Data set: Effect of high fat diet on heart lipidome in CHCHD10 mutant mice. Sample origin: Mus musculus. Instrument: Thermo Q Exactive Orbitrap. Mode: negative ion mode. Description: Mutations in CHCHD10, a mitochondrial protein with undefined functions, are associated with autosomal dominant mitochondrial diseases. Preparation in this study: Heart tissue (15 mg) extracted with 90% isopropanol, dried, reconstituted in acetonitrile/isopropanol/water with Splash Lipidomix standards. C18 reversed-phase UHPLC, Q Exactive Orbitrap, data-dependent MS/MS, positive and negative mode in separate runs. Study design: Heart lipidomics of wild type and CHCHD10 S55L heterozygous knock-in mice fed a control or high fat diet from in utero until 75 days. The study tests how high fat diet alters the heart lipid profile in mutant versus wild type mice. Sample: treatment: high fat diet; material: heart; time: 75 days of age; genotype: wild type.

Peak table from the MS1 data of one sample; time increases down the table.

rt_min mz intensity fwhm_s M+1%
13.84 787.5239 8.7e4 12 67
13.88 916.5335 1.4e5 23 61
13.90 975.5252 7.9e4 12 -
13.98 856.4967 5.9e4 11 46
14.00 760.4939 1.4e5 13 52
14.00 839.5072 1.2e5 12 55
14.06 891.4792 6.5e4 10 40
14.08 828.4816 1.6e5 12 47
14.10 762.5409 1.1e5 9 53
14.10 896.4689 6.6e4 11 49
14.10 1163.4973 5.4e4 19 -
14.10 735.5215 4.7e4 7 -
14.12 813.5388 1.9e5 12 -
14.12 976.5304 1.4e5 21 -
14.12 949.5081 1.3e5 21 -
14.12 588.4676 8.1e4 16 -
14.12 1001.5113 7.3e4 17 -
14.12 1146.5127 7.2e4 11 52
14.12 1044.5131 6.3e4 16 65
14.14 798.5295 4.4e5 12 51
14.14 1026.5089 1.7e5 16 -
14.14 1096.5161 7.0e4 13 -
14.14 786.5076 5.1e4 12 -
14.14 1157.4815 4.7e4 22 -
14.16 1011.5409 4.6e5 17 -
14.16 1028.5311 1.5e5 20 -
14.16 1089.4930 7.1e4 20 -
14.16 749.5449 6.7e4 14 -
14.18 814.5381 4.2e5 13 -
14.18 1079.5324 1.7e5 17 -
14.18 1133.4760 6.3e4 19 62
14.18 1068.4935 6.2e4 13 -
14.18 685.5263 5.5e4 11 34
14.20 926.5319 4.2e5 13 -
14.20 1004.5192 3.8e5 15 65
14.20 960.5417 3.6e5 17 36
14.20 1072.5054 2.0e5 17 67
14.20 994.5221 1.7e5 14 -
14.20 933.5238 1.7e5 19 -
14.20 218.6425 1.3e5 14 -
